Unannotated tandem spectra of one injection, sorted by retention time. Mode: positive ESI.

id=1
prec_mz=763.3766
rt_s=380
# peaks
421.2307 | 999 / 422.2381 | 230 / 321.1427 | 134 / 365.1385 | 113 / 423.2311 | 59 /
283.2641 | 58 / 663.4679 | 54 / 342.8100 | 52 / 223.1391 | 51 / 80.0545 | 45 /
365.9758 | 44 / 366.1362 | 42 / 745.3885 | 42 / 378.1693 | 41 / 761.5383 | 40 /
725.2442 | 39 / 177.1144 | 38 / 326.2710 | 38 / 421.3037 | 38 / 727.4551 | 38 /
131.0847 | 38 / 437.1530 | 38 / 760.5723 | 38 / 365.1890 | 37 / 512.2994 | 37 /
420.3430 | 35 / 121.0996 | 35 / 190.1150 | 35 / 357.1759 | 34 / 568.9340 | 34 /
385.2886 | 33 / 440.1591 | 33 / 605.6149 | 33 / 401.3416 | 32 / 422.3011 | 32 /
221.0623 | 31

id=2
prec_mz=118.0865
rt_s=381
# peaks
118.0858 | 999 / 118.0477 | 207

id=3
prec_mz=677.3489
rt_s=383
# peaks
677.3541 | 999 / 557.3998 | 233 / 558.4020 | 133 / 149.0940 | 109 / 377.2616 | 96 /
365.1341 | 95 / 627.5462 | 92 / 289.1750 | 90 / 482.4044 | 90 / 597.4535 | 85 /
675.4397 | 85 / 370.4353 | 84 / 576.4119 | 84 / 354.1581 | 81 / 229.1570 | 80 /
404.2824 | 80 / 539.2553 | 79 / 547.5688 | 79 / 419.9480 | 75 / 674.8176 | 75 /
432.2501 | 73 / 487.3684 | 73 / 87.0415 | 72 / 371.1588 | 72 / 141.0898 | 71 /
221.1275 | 71 / 282.2415 | 71 / 309.1371 | 71 / 339.1650 | 71 / 381.2724 | 69 /
313.2260 | 68 / 327.1833 | 68 / 349.1803 | 68 / 590.3079 | 68 / 602.3127 | 68 /
627.3221 | 68

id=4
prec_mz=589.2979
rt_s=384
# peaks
589.2959 | 999 / 133.0878 | 124 / 509.4001 | 108 / 571.4363 | 96 / 195.0561 | 95 /
148.0836 | 88 / 428.2644 | 84 / 469.3490 | 80 / 167.1062 | 79 / 335.0844 | 77 /
113.0647 | 76 / 247.1966 | 74 / 197.1077 | 72 / 585.0360 | 71 / 154.0993 | 70 /
289.1904 | 70 / 281.1805 | 67 / 388.1976 | 66 / 165.0922 | 65 / 557.4519 | 65 /
137.1322 | 64 / 311.3046 | 64 / 509.3527 | 64 / 582.3848 | 64 / 191.1225 | 62 /
571.3412 | 62 / 581.8764 | 62 / 375.7266 | 60 / 493.2628 | 60 / 539.2659 | 58 /
292.2376 | 57 / 330.7355 | 57 / 155.1028 | 55 / 201.1387 | 55 / 377.7291 | 55 /
412.3527 | 55

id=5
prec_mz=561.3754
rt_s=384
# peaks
482.4047 | 999 / 465.3782 | 431 / 133.0856 | 373 / 483.4084 | 324 / 555.6863 | 320 /
177.1099 | 192 / 247.2232 | 185 / 102.0688 | 183 / 399.2580 | 179 / 513.3083 | 179 /
555.3679 | 174 / 419.2437 | 169 / 169.1063 | 165 / 283.1711 | 165 / 127.1455 | 162 /
543.3859 | 162 / 151.0985 | 155 / 292.0201 | 153 / 552.3476 | 151 / 164.1156 | 148 /
89.0711 | 146 / 183.0931 | 146 / 321.2743 | 146 / 333.2202 | 146 / 365.2781 | 146 /
284.1753 | 144 / 292.1526 | 144 / 321.3242 | 144 / 485.4177 | 139 / 163.0732 | 137 /
197.1160 | 132 / 199.1307 | 132 / 519.2934 | 132 / 89.0580 | 130 / 265.1583 | 130 /
432.2639 | 130

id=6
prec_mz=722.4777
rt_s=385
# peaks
722.4764 | 999 / 177.1107 | 461 / 133.0860 | 381 / 601.4293 | 372 / 247.2080 | 331 /
713.9626 | 287 / 291.2298 | 275 / 714.9697 | 269 / 720.3674 | 260 / 713.9796 | 257 /
190.1179 | 254 / 720.7653 | 233 / 718.8453 | 227 / 719.9597 | 204 / 117.0950 | 201 /
365.1614 | 198 / 373.8906 | 198 / 383.1691 | 198 / 516.3257 | 195 / 715.4574 | 195 /
200.1474 | 192 / 231.1474 | 192 / 144.0772 | 186 / 309.9661 | 183 / 142.9994 | 177 /
221.1442 | 174 / 291.1951 | 174 / 364.2629 | 174 / 371.1703 | 171 / 585.1945 | 171 /
690.4354 | 168 / 147.0789 | 165 / 143.1064 | 162 / 295.6970 | 162 / 423.7657 | 162 /
85.1014 | 160

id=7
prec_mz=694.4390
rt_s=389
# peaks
614.4828 | 999 / 600.4667 | 894 / 614.5662 | 814 / 451.3062 | 798 / 133.0878 | 741 /
289.1901 | 685 / 372.2278 | 645 / 131.0721 | 628 / 181.1175 | 604 / 427.2253 | 604 /
163.1263 | 588 / 191.1086 | 572 / 297.2336 | 548 / 615.4820 | 548 / 185.1024 | 540 /
266.1495 | 532 / 315.3015 | 516 / 435.3328 | 508 / 691.4474 | 508 / 317.2460 | 491 /
113.1301 | 483 / 135.0772 | 483 / 161.1153 | 483 / 204.0046 | 483 / 213.0901 | 483 /
221.1481 | 483 / 371.2428 | 483 / 692.0030 | 475 / 636.4164 | 467 / 422.0403 | 459 /
438.3051 | 459 / 516.3209 | 443 / 563.8151 | 443 / 177.1101 | 435 / 253.1642 | 435 /
271.2557 | 435

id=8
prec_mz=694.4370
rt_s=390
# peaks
614.4840 | 999 / 600.4736 | 700 / 415.2494 | 564 / 601.4741 | 487 / 615.4916 | 487 /
594.7792 | 480 / 326.0702 | 454 / 298.2458 | 435 / 163.1163 | 428 / 229.1269 | 428 /
279.1673 | 428 / 423.2027 | 428 / 251.2008 | 422 / 396.2842 | 422 / 257.2484 | 415 /
247.2028 | 402 / 272.2718 | 389 / 365.1323 | 389 / 124.0820 | 383 / 196.1292 | 383 /
197.0657 | 383 / 186.0991 | 376 / 475.2747 | 376 / 431.1184 | 370 / 177.1109 | 357 /
339.1284 | 357 / 692.4127 | 357 / 97.0978 | 344 / 385.3630 | 344 / 484.8439 | 344 /
89.0598 | 337 / 221.1341 | 337 / 237.1919 | 337 / 248.2040 | 337 / 402.3302 | 331 /
127.0760 | 318

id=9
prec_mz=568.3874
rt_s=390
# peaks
227.1998 | 999 / 553.3956 | 380 / 133.0883 | 276 / 487.3597 | 256 / 243.1500 | 229 /
560.3743 | 217 / 559.8735 | 183 / 228.2055 | 176 / 488.3672 | 151 / 430.2521 | 144 /
121.0669 | 133 / 374.7830 | 128 / 562.8907 | 128 / 211.2082 | 126 / 188.1086 | 121 /
248.2447 | 121 / 413.3138 | 119 / 177.1103 | 116 / 271.1479 | 116 / 387.7589 | 116 /
560.8691 | 114 / 146.0897 | 112 / 291.2001 | 110 / 239.1462 | 108 / 416.2896 | 108 /
537.5118 | 108 / 518.3649 | 107 / 155.1028 | 105 / 283.1707 | 105 / 488.3136 | 105 /
309.1931 | 101 / 497.3063 | 101 / 295.6970 | 100 / 166.0901 | 98 / 339.7218 | 98 /
403.7830 | 98

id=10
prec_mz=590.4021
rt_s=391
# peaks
291.2222 | 999 / 93.0680 | 765 / 146.0560 | 765 / 365.2614 | 659 / 433.2343 | 638 /
581.8954 | 638 / 89.0580 | 627 / 325.3275 | 627 / 87.0490 | 617 / 125.0605 | 617 /
147.0837 | 606 / 153.0940 | 606 / 478.8960 | 595 / 508.3344 | 585 / 353.2085 | 574 /
446.2654 | 574 / 469.3429 | 574 / 123.0787 | 553 / 185.0808 | 553 / 189.0941 | 542 /
296.9152 | 521 / 367.2435 | 521 / 417.2555 | 521 / 407.2055 | 510 / 293.2170 | 500 /
462.1269 | 500 / 133.0874 | 489 / 271.2231 | 489 / 352.7491 | 489 / 427.2553 | 478 /
441.3154 | 478 / 239.1215 | 468 / 247.2090 | 468 / 456.9705 | 468 / 556.3864 | 457 /
555.3884 | 446

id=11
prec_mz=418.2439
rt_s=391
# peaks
297.2808 | 999 / 227.1975 | 827 / 271.2269 | 634 / 416.3722 | 515 / 102.0667 | 500 /
365.1436 | 477 / 199.1446 | 462 / 399.2697 | 440 / 238.2340 | 388 / 381.3384 | 373 /
390.1387 | 373 / 401.1747 | 365 / 186.1235 | 358 / 415.3005 | 358 / 323.1475 | 350 /
404.3184 | 350 / 401.2184 | 328 / 334.0516 | 306 / 97.1056 | 291 / 298.3007 | 261 /
362.0656 | 261 / 416.2004 | 261 / 240.1771 | 239 / 383.2741 | 231 / 385.2576 | 231 /
353.1898 | 224 / 353.1338 | 209 / 404.8462 | 209 / 400.2753 | 179 / 416.2288 | 112

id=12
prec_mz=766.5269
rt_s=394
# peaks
766.5287 | 999 / 283.2700 | 893 / 291.2320 | 719 / 146.1018 | 643 / 229.1421 | 643 /
133.0872 | 590 / 177.1132 | 575 / 219.1103 | 545 / 211.1304 | 522 / 309.1548 | 500 /
291.2021 | 492 / 102.0648 | 477 / 131.0706 | 446 / 190.1180 | 446 / 555.2388 | 446 /
312.2559 | 439 / 247.2028 | 431 / 289.2175 | 424 / 127.1456 | 408 / 444.1685 | 408 /
530.3234 | 401 / 425.2651 | 393 / 681.4080 | 393 / 191.1336 | 386 / 248.2088 | 386 /
437.2284 | 386 / 742.4670 | 386 / 747.4134 | 386 / 132.0746 | 378 / 545.0973 | 378 /
396.7912 | 371 / 305.2142 | 363 / 221.1365 | 356 / 235.0690 | 356 / 685.4929 | 348 /
763.4277 | 348

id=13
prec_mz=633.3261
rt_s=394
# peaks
633.3248 | 999 / 595.3901 | 220 / 133.0886 | 174 / 319.2214 | 158 / 420.2580 | 153 /
217.1549 | 151 / 443.3309 | 151 / 291.2365 | 127 / 283.2645 | 120 / 625.9143 | 120 /
243.1502 | 116 / 89.0561 | 114 / 394.2767 | 105 / 189.1107 | 104 / 215.1412 | 104 /
264.9836 | 102 / 127.1523 | 100 / 617.4291 | 100 / 245.1443 | 98 / 365.2921 | 98 /
594.9202 | 96 / 183.1388 | 94 / 122.0752 | 93 / 140.0670 | 93 / 375.2144 | 91 /
151.1156 | 87 / 610.2820 | 87 / 211.1130 | 85 / 529.3716 | 85 / 631.3921 | 85 /
513.3991 | 84 / 245.1226 | 82 / 419.2642 | 82 / 564.3446 | 82 / 578.5294 | 82 /
599.3359 | 82

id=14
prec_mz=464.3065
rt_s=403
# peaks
464.3095 | 999 / 454.8317 | 936 / 455.3252 | 904 / 177.1133 | 697 / 454.9206 | 626 /
362.2163 | 618 / 135.1075 | 579 / 186.1264 | 579 / 121.0997 | 563 / 155.0999 | 563 /
243.1528 | 563 / 161.0991 | 555 / 169.1917 | 539 / 99.0471 | 523 / 385.1643 | 523 /
87.0453 | 500 / 309.6898 | 491 / 183.1147 | 483 / 383.2705 | 475 / 232.1309 | 468 /
371.2270 | 468 / 164.1004 | 460 / 235.1422 | 460 / 82.8969 | 444 / 306.2292 | 444 /
133.0868 | 436 / 290.9884 | 436 / 90.9496 | 428 / 430.2647 | 428 / 89.0585 | 420 /
319.2004 | 420 / 83.0871 | 412 / 117.0898 | 412 / 333.1841 | 412 / 425.1913 | 412 /
329.6880 | 404

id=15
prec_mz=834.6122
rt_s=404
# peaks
834.6190 | 999 / 177.1166 | 404 / 133.0883 | 348 / 101.0554 | 340 / 757.4821 | 332 /
208.1199 | 328 / 596.5799 | 312 / 134.0888 | 292 / 664.2632 | 292 / 341.2812 | 280 /
293.2218 | 260 / 314.8645 | 260 / 602.3818 | 260 / 209.1335 | 252 / 642.0972 | 244 /
227.1335 | 240 / 340.2390 | 240 / 441.2717 | 240 / 311.2860 | 228 / 105.0710 | 224 /
221.1350 | 224 / 256.9490 | 224 / 311.1786 | 224 / 466.3121 | 224 / 109.0967 | 216 /
336.9249 | 216 / 338.8690 | 216 / 373.1688 | 216 / 355.3193 | 212 / 557.3913 | 212 /
228.2343 | 208 / 326.2249 | 204 / 797.4997 | 204 / 102.0668 | 200 / 227.1874 | 200 /
763.5618 | 200

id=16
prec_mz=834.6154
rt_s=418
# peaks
834.6158 | 999 / 133.0871 | 295 / 827.6503 | 236 / 347.1227 | 225 / 635.3860 | 222 /
87.0452 | 196 / 116.1226 | 194 / 397.2425 | 191 / 654.3141 | 185 / 271.0759 | 182 /
429.2424 | 182 / 723.6288 | 182 / 659.0518 | 177 / 278.7257 | 174 / 519.1844 | 171 /
833.1010 | 168 / 776.2088 | 166 / 253.1897 | 163 / 311.2979 | 163 / 832.0082 | 163 /
178.1319 | 160 / 353.1899 | 154 / 467.2221 | 154 / 580.3571 | 152 / 605.4588 | 149 /
89.0580 | 143 / 441.2695 | 143 / 131.0717 | 140 / 113.9032 | 138 / 226.9565 | 138 /
510.3443 | 138 / 696.8019 | 135 / 465.1618 | 132 / 426.2903 | 129 / 445.2369 | 129 /
775.4668 | 129

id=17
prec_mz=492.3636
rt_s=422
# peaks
484.8528 | 999 / 102.0688 | 829 / 492.3664 | 754 / 483.8472 | 741 / 484.3433 | 727 /
121.0691 | 503 / 177.1137 | 503 / 133.0912 | 482 / 385.2422 | 482 / 392.7505 | 476 /
395.2279 | 476 / 124.0799 | 462 / 373.2223 | 462 / 134.0888 | 455 / 249.1194 | 455 /
343.7570 | 455 / 384.2319 | 435 / 203.0944 | 428 / 250.1402 | 428 / 111.1158 | 415 /
279.1973 | 415 / 485.3323 | 415 / 472.3152 | 401 / 105.0730 | 394 / 221.1424 | 394 /
147.1199 | 387 / 484.0171 | 380 / 249.0912 | 374 / 252.1596 | 374 / 209.1534 | 367 /
268.2196 | 367 / 199.1251 | 360 / 281.1839 | 360 / 295.6868 | 353 / 114.1368 | 347 /
437.2283 | 347

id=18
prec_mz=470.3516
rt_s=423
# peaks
89.0618 | 999 / 461.8300 | 821 / 133.0858 | 716 / 177.1146 | 594 / 370.7249 | 461 /
210.1154 | 455 / 273.7960 | 411 / 464.3134 | 411 / 411.3319 | 400 / 166.0927 | 389 /
321.2513 | 377 / 327.2092 | 372 / 371.7259 | 372 / 279.2039 | 361 / 462.3298 | 361 /
463.3416 | 355 / 131.0712 | 344 / 212.1454 | 344 / 251.2040 | 339 / 362.7181 | 339 /
214.1130 | 333 / 134.0880 | 328 / 268.2098 | 328 / 117.0929 | 322 / 99.1180 | 316 /
365.7936 | 316 / 97.0625 | 305 / 408.2855 | 305 / 179.1815 | 300 / 271.1676 | 300 /
320.7686 | 300 / 341.8026 | 300 / 362.2180 | 294 / 277.2244 | 289 / 467.0976 | 289 /
391.2823 | 283

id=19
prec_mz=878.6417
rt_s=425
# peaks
878.6406 | 999 / 471.2328 | 638 / 215.8006 | 361 / 874.5410 | 342 / 221.1423 | 333 /
428.1106 | 324 / 123.1185 | 319 / 449.3829 | 305 / 277.1615 | 296 / 533.3765 | 296 /
239.1770 | 291 / 125.1339 | 287 / 131.0735 | 282 / 141.0780 | 278 / 807.5005 | 278 /
109.0696 | 254 / 296.2101 | 254 / 314.2755 | 254 / 693.4477 | 254 / 403.2879 | 245 /
87.0453 | 240 / 479.3356 | 240 / 566.7603 | 240 / 364.3503 | 236 / 471.3176 | 236 /
779.6134 | 236 / 126.0919 | 231 / 396.3516 | 231 / 503.3092 | 231 / 133.1000 | 222 /
554.3583 | 217 / 177.1119 | 213 / 321.1780 | 213 / 419.8300 | 213 / 427.2991 | 213 /
529.3669 | 204

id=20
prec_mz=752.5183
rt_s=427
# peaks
752.5219 | 999 / 749.5702 | 323 / 435.3181 | 231 / 515.2709 | 217 / 183.0876 | 206 /
685.4195 | 206 / 274.9221 | 200 / 430.2863 | 188 / 340.8512 | 183 / 283.2309 | 177 /
366.1852 | 168 / 133.0885 | 163 / 177.1145 | 163 / 221.1393 | 163 / 737.5724 | 160 /
89.0580 | 157 / 533.2753 | 154 / 173.1481 | 151 / 241.1053 | 148 / 567.2381 | 148 /
693.1543 | 148 / 113.1344 | 143 / 749.4941 | 140 / 131.0757 | 137 / 327.1659 | 137 /
332.2338 | 137 / 283.0804 | 134 / 473.3206 | 134 / 178.1160 | 131 / 303.1614 | 131 /
430.0747 | 131 / 499.3298 | 131 / 548.3367 | 131 / 748.6110 | 131 / 271.2657 | 128 /
383.3636 | 128

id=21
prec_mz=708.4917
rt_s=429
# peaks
708.4944 | 999 / 705.5439 | 192 / 217.0844 | 157 / 311.2950 | 157 / 133.0885 | 151 /
458.7783 | 149 / 706.7867 | 144 / 89.0617 | 138 / 610.3651 | 136 / 427.2595 | 129 /
331.2055 | 127 / 693.4160 | 125 / 401.2742 | 123 / 464.2876 | 116 / 706.5330 | 116 /
375.2046 | 114 / 211.1562 | 110 / 410.2520 | 110 / 81.0896 | 108 / 342.2215 | 108 /
574.1765 | 108 / 163.0756 | 105 / 487.3421 | 105 / 590.1919 | 105 / 355.2589 | 103 /
540.8953 | 103 / 515.2601 | 101 / 706.4009 | 101 / 461.3794 | 99 / 549.4824 | 99 /
527.0867 | 97 / 704.5453 | 97 / 567.3138 | 95 / 592.8753 | 95 / 706.5711 | 95 /
409.1655 | 93

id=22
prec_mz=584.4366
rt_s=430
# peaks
584.4409 | 999 / 283.2677 | 387 / 103.0375 | 366 / 255.2245 | 324 / 175.0964 | 246 /
508.2896 | 228 / 465.3205 | 222 / 181.0999 | 204 / 539.4124 | 204 / 87.0471 | 198 /
178.1160 | 192 / 133.0929 | 186 / 177.1194 | 183 / 117.0971 | 180 / 285.2485 | 174 /
491.2558 | 174 / 125.1316 | 168 / 501.4020 | 162 / 161.1318 | 159 / 359.4151 | 159 /
375.2064 | 159 / 397.2702 | 159 / 404.3504 | 159 / 501.3575 | 159 / 339.2017 | 156 /
451.3571 | 150 / 346.2011 | 147 / 581.4207 | 147 / 581.3680 | 144 / 582.3273 | 144 /
516.2850 | 138 / 93.0737 | 135 / 291.2188 | 135 / 404.3024 | 135 / 511.3013 | 135 /
490.2561 | 132

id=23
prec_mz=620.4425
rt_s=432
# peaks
620.4418 | 999 / 327.2019 | 196 / 121.0712 | 193 / 563.4946 | 178 / 299.2663 | 166 /
542.8344 | 159 / 227.9278 | 154 / 292.3224 | 154 / 155.0780 | 151 / 618.3987 | 151 /
325.1985 | 144 / 285.1445 | 139 / 477.3225 | 139 / 560.4249 | 139 / 403.2359 | 137 /
355.2820 | 134 / 376.3008 | 134 / 105.0342 | 132 / 284.1316 | 129 / 467.3296 | 129 /
503.2555 | 125 / 541.4457 | 125 / 559.2696 | 125 / 310.2812 | 122 / 372.2511 | 122 /
540.4502 | 120 / 561.3071 | 120 / 575.1630 | 117 / 581.2002 | 117 / 223.9834 | 112 /
264.9575 | 112 / 523.4238 | 112 / 293.1796 | 110 / 616.4358 | 110 / 453.3443 | 108 /
618.1002 | 105

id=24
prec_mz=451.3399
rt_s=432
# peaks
133.0875 | 999 / 435.3638 | 908 / 435.3357 | 734 / 436.3498 | 650 / 271.2592 | 636 /
395.1216 | 594 / 415.3897 | 517 / 253.1271 | 510 / 232.1368 | 475 / 173.1055 | 461 /
239.1400 | 447 / 253.1549 | 447 / 373.3158 | 433 / 433.3502 | 426 / 397.3138 | 419 /
175.1438 | 412 / 449.3586 | 405 / 401.3021 | 398 / 415.3246 | 398 / 97.1017 | 391 /
335.2263 | 391 / 225.1363 | 384 / 103.0370 | 377 / 165.0873 | 363 / 170.9519 | 363 /
218.2018 | 342 / 104.0444 | 335 / 205.1193 | 335 / 315.2629 | 335 / 393.7832 | 335 /
437.3820 | 335 / 374.8984 | 328 / 149.0989 | 321 / 388.3581 | 321 / 398.7694 | 321 /
279.0909 | 314

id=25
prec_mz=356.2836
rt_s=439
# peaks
356.2824 | 999 / 338.3419 | 390 / 133.1069 | 288 / 263.2388 | 288 / 245.2362 | 267 /
331.3069 | 247 / 342.7403 | 234 / 354.2704 | 234 / 354.3379 | 201 / 134.1041 | 193 /
123.1228 | 189 / 199.1671 | 189 / 230.9601 | 189 / 187.1474 | 185 / 227.1272 | 185 /
310.0991 | 185 / 337.2792 | 185 / 115.0731 | 181 / 121.0997 | 181 / 125.1517 | 181 /
339.3421 | 173 / 238.9372 | 164 / 250.7850 | 144 / 349.2111 | 132 / 288.9233 | 99 /
327.9503 | 78 / 265.2423 | 66 / 354.0759 | 45

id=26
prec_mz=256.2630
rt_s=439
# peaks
256.2658 | 999 / 149.1329 | 360

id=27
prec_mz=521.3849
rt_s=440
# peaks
512.8686 | 999 / 89.0618 | 793 / 415.2660 | 637 / 285.2831 | 575 / 515.3434 | 549 /
133.1207 | 462 / 203.1086 | 462 / 408.2295 | 450 / 319.2430 | 437 / 515.8428 | 437 /
87.0434 | 425 / 231.7495 | 425 / 190.1208 | 412 / 177.1161 | 406 / 504.3848 | 406 /
378.7267 | 400 / 513.1509 | 400 / 308.2223 | 387 / 337.2715 | 387 / 513.3699 | 368 /
199.1279 | 362 / 187.0958 | 356 / 404.2028 | 356 / 406.2474 | 356 / 124.0799 | 343 /
516.8502 | 343 / 110.8456 | 337 / 254.1429 | 337 / 133.0859 | 331 / 221.1513 | 331 /
365.9041 | 331 / 519.4023 | 331 / 113.1323 | 319 / 117.0757 | 319 / 256.9107 | 312 /
399.2382 | 312

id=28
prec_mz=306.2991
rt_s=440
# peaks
107.0734 | 999 / 219.0044 | 449 / 193.1479 | 410 / 289.2781 | 410 / 148.0207 | 387 /
258.1676 | 380 / 267.2244 | 318 / 287.1219 | 318 / 158.9916 | 310 / 152.1560 | 263 /
137.0042 | 256 / 289.2412 | 240 / 187.1393 | 232

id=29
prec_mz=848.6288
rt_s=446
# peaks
848.6273 | 999 / 117.0891 | 386 / 479.2982 | 286 / 311.3044 | 224 / 461.2121 | 224 /
827.9704 | 224 / 701.0114 | 221 / 133.0865 | 218 / 354.2628 | 212 / 765.5231 | 212 /
350.2646 | 209 / 275.1924 | 190 / 807.9993 | 187 / 222.0863 | 184 / 429.9840 | 184 /
776.4800 | 184 / 833.6144 | 184 / 515.1672 | 180 / 336.2899 | 177 / 519.3398 | 177 /
813.5389 | 177 / 311.1852 | 171 / 789.4742 | 171 / 351.2535 | 168 / 365.2766 | 168 /
520.2675 | 168 / 113.1322 | 165 / 123.0434 | 165 / 198.2395 | 165 / 259.9912 | 165 /
483.1862 | 165 / 80.9483 | 162 / 539.3660 | 162 / 541.2653 | 162 / 571.4217 | 162 /
667.3503 | 162

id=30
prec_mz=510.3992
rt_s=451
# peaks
510.3953 | 999 / 87.0439 | 879 / 504.3801 | 439 / 175.0965 | 403 / 297.2237 | 385 /
419.2315 | 349 / 101.0630 | 331 / 190.0906 | 331 / 232.1218 | 319 / 203.1794 | 313 /
493.3764 | 313 / 181.0865 | 307 / 196.8593 | 307 / 322.8475 | 307 / 169.1244 | 301 /
193.1036 | 301 / 322.8190 | 301 / 101.0950 | 295 / 325.1950 | 295 / 363.3151 | 295 /
232.0824 | 289 / 439.2883 | 289 / 260.1421 | 283 / 307.2910 | 277 / 398.2695 | 271 /
467.2653 | 271 / 264.1654 | 265 / 455.3275 | 253 / 397.2585 | 247 / 447.3540 | 247 /
198.8587 | 241 / 477.3009 | 241 / 394.2174 | 235 / 477.3965 | 229 / 495.3931 | 229 /
507.3311 | 229

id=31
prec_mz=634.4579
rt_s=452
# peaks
634.4562 | 999 / 631.5175 | 65 / 631.0523 | 50 / 124.0887 | 47 / 455.4633 | 45 /
365.1172 | 43 / 614.0594 | 43 / 613.4634 | 41 / 632.6414 | 41 / 261.1466 | 40 /
383.1187 | 40 / 227.1303 | 39 / 333.2747 | 38 / 439.8636 | 38 / 426.2166 | 38 /
260.9957 | 37 / 219.2309 | 36 / 614.4943 | 34 / 179.1097 | 33 / 281.1339 | 33 /
513.6687 | 33 / 632.2764 | 33 / 189.1052 | 32 / 293.3124 | 32 / 366.2995 | 32 /
520.5037 | 32 / 632.4530 | 32 / 245.1350 | 31 / 270.2714 | 31 / 523.2875 | 31 /
630.9924 | 31 / 220.9414 | 30 / 572.4014 | 30 / 631.4569 | 30 / 312.7233 | 30 /
322.7190 | 30

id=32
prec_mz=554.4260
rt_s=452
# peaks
554.4211 | 999 / 269.2519 | 320 / 270.2453 | 312 / 283.2812 | 276 / 131.0735 | 268 /
133.1023 | 248 / 232.1309 | 244 / 329.2982 | 244 / 87.0434 | 240 / 250.0836 | 236 /
214.1422 | 232 / 403.2041 | 232 / 472.3777 | 224 / 315.2913 | 220 / 345.2439 | 216 /
499.3922 | 216 / 552.4021 | 212 / 127.1455 | 208 / 177.1093 | 208 / 283.2277 | 208 /
211.0090 | 204 / 516.3892 | 196 / 95.0926 | 192 / 133.0840 | 192 / 167.8472 | 192 /
221.1424 | 192 / 384.1972 | 192 / 117.0886 | 188 / 151.1473 | 188 / 519.4021 | 188 /
89.0599 | 184 / 103.0431 | 176 / 551.4092 | 176 / 552.4280 | 176 / 379.2800 | 172 /
526.2567 | 172

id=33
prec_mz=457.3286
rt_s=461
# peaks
188.1086 | 999 / 455.3223 | 913 / 129.0602 | 851 / 163.1036 | 839 / 188.9111 | 802 /
137.0600 | 752 / 111.0801 | 716 / 187.0954 | 703 / 441.3342 | 666 / 199.0240 | 654 /
200.0490 | 654 / 312.2523 | 654 / 419.3454 | 629 / 169.0856 | 567 / 176.9823 | 567 /
191.2187 | 567 / 245.0633 | 555 / 311.2625 | 555 / 123.0788 | 543 / 413.9567 | 530 /
443.3349 | 518 / 150.9323 | 493 / 263.2776 | 493 / 420.2252 | 493 / 187.0522 | 481 /
385.2304 | 469 / 455.2469 | 444 / 339.3262 | 432 / 245.2314 | 419 / 219.2220 | 395 /
423.3035 | 383 / 424.3184 | 345 / 138.9071 | 333 / 321.8981 | 333 / 420.7755 | 333 /
439.8509 | 308

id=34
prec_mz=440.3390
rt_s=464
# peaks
177.1118 | 999 / 243.1554 | 721 / 431.8330 | 620 / 421.4240 | 611 / 123.1206 | 574 /
85.1014 | 546 / 133.0862 | 537 / 184.0923 | 527 / 423.7860 | 527 / 407.3218 | 509 /
139.1062 | 500 / 254.1394 | 500 / 438.3095 | 500 / 296.2988 | 490 / 343.3330 | 490 /
141.1630 | 472 / 283.1740 | 472 / 221.1443 | 462 / 284.8625 | 462 / 386.3118 | 462 /
111.0444 | 453 / 245.1441 | 453 / 329.1852 | 453 / 186.0638 | 435 / 318.6959 | 435 /
329.6841 | 435 / 337.2456 | 435 / 415.2642 | 435 / 350.1924 | 426 / 423.3728 | 426 /
203.9848 | 416 / 213.0931 | 416 / 151.0959 | 398 / 332.6505 | 398 / 334.7786 | 398 /
153.1629 | 389

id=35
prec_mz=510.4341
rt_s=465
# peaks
493.4045 | 999 / 510.4266 | 579 / 455.3379 | 502 / 177.1171 | 443 / 133.0904 | 402 /
229.1599 | 396 / 508.4177 | 396 / 298.2766 | 390 / 211.1475 | 378 / 381.3284 | 372 /
507.4964 | 360 / 199.1502 | 349 / 283.1727 | 325 / 215.1264 | 319 / 491.7272 | 319 /
131.1053 | 307 / 284.6947 | 307 / 369.3379 | 307 / 127.1432 | 301 / 489.4112 | 301 /
494.4055 | 301 / 91.0728 | 296 / 165.1281 | 296 / 187.1065 | 296 / 211.1244 | 290 /
235.0261 | 290 / 415.2761 | 290 / 301.2814 | 284 / 353.2271 | 284 / 371.2544 | 278 /
417.3326 | 272 / 175.1490 | 266 / 195.0976 | 266 / 431.2751 | 266 / 345.3397 | 260 /
374.8598 | 260

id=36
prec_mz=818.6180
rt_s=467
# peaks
818.6198 | 999 / 177.1132 | 500 / 300.1887 | 313 / 117.0972 | 281 / 374.7831 | 254 /
141.1607 | 246 / 131.0689 | 242 / 262.9294 | 242 / 204.1411 | 226 / 727.5327 | 226 /
519.4201 | 222 / 87.0471 | 218 / 227.1248 | 214 / 495.3709 | 214 / 801.5799 | 214 /
515.3280 | 210 / 803.6468 | 210 / 99.1169 | 206 / 390.2880 | 206 / 800.5703 | 206 /
435.2892 | 202 / 251.1662 | 198 / 445.7534 | 198 / 157.0798 | 194 / 446.1564 | 190 /
397.2267 | 186 / 177.0934 | 182 / 219.1190 | 182 / 418.2877 | 182 / 479.8101 | 182 /
578.4431 | 182 / 702.2333 | 182 / 133.0829 | 174 / 291.1884 | 170 / 460.2785 | 166 /
670.0031 | 163

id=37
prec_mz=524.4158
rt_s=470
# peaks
524.4201 | 999 / 87.0473 | 622 / 507.3925 | 394 / 148.1707 | 313 / 212.1599 | 296 /
441.9967 | 245 / 507.3786 | 237 / 511.4095 | 237 / 361.1397 | 233 / 227.1244 | 224 /
221.9176 | 207 / 325.9950 | 207 / 207.1201 | 199 / 266.2374 | 199 / 155.1029 | 195 /
487.4171 | 195 / 508.4028 | 195 / 168.1564 | 190 / 507.3223 | 190 / 103.0432 | 186 /
361.2077 | 178 / 371.2356 | 178 / 184.8890 | 174 / 382.3254 | 174 / 522.3785 | 174 /
271.2692 | 169 / 454.1788 | 169 / 177.1199 | 165 / 506.4092 | 165 / 194.9756 | 161 /
253.1677 | 161 / 305.1170 | 157 / 469.1581 | 157 / 178.0843 | 152 / 270.0787 | 148 /
381.3232 | 148

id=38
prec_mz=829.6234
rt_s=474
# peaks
173.1547 | 999 / 289.2398 | 654 / 115.1101 | 352 / 231.1939 | 312 / 307.2456 | 307 /
249.2064 | 260 / 233.1781 | 247 / 175.1305 | 237 / 829.6206 | 235 / 347.2744 | 225 /
639.4092 | 197 / 174.1550 | 192 / 827.0897 | 167 / 147.1054 | 160 / 412.3120 | 155 /
754.4038 | 152 / 827.5436 | 152 / 387.2814 | 150 / 102.1008 | 145 / 481.4050 | 145 /
810.2309 | 145 / 274.7902 | 140 / 410.8682 | 140 / 176.1343 | 137 / 277.2110 | 135 /
483.3304 | 135 / 294.2459 | 130 / 349.2602 | 130 / 291.2137 | 127 / 683.1937 | 127 /
602.5029 | 125 / 827.5986 | 125 / 372.1820 | 122 / 405.3223 | 122 / 468.3485 | 122 /
534.8878 | 120

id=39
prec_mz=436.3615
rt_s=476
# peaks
87.0432 | 999 / 184.8861 | 837 / 419.3344 | 717 / 151.1057 | 623 / 191.1812 | 580 /
266.8472 | 580 / 242.8524 | 546 / 420.3757 | 546 / 88.0533 | 538 / 173.1368 | 529 /
243.1747 | 512 / 420.3390 | 512 / 401.2860 | 504 / 231.2078 | 495 / 237.1311 | 495 /
189.1651 | 478 / 371.3276 | 478 / 101.0290 | 470 / 353.3466 | 470 / 417.3284 | 470 /
183.1198 | 461 / 311.2272 | 461 / 325.2700 | 461 / 309.1684 | 418 / 393.3255 | 418 /
195.1253 | 410 / 294.9862 | 410 / 133.0861 | 401 / 269.2394 | 367 / 399.3148 | 367 /
199.1529 | 350 / 401.3258 | 350 / 229.2050 | 341 / 271.2656 | 341 / 298.2662 | 341 /
394.8607 | 341

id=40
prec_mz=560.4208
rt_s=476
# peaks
560.4143 | 999 / 144.0806 | 497 / 436.7750 | 458 / 557.4041 | 447 / 124.0864 | 419 /
557.9208 | 359 / 254.1457 | 353 / 548.9045 | 348 / 159.1344 | 331 / 175.1347 | 331 /
520.9795 | 326 / 89.0579 | 320 / 451.3907 | 309 / 293.2441 | 304 / 439.2505 | 304 /
221.1540 | 298 / 413.1196 | 298 / 407.3239 | 293 / 223.0590 | 282 / 267.1558 | 276 /
551.3756 | 276 / 403.9226 | 265 / 411.1985 | 265 / 503.1125 | 265 / 505.3579 | 265 /
552.3705 | 259 / 95.0499 | 248 / 539.4767 | 248 / 551.8800 | 248 / 475.7816 | 243 /
549.3890 | 237 / 113.0709 | 232 / 557.4749 | 232 / 214.9718 | 226 / 266.1560 | 226 /
331.2090 | 226

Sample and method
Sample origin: Homo sapiens
Acquired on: maXis
Sample: time: week 5.5; treatment: common beauty products applied; material: skin swab, Arm; method: C18 positive ESI, maXis Q-TOF; clinical group: healthy
Project: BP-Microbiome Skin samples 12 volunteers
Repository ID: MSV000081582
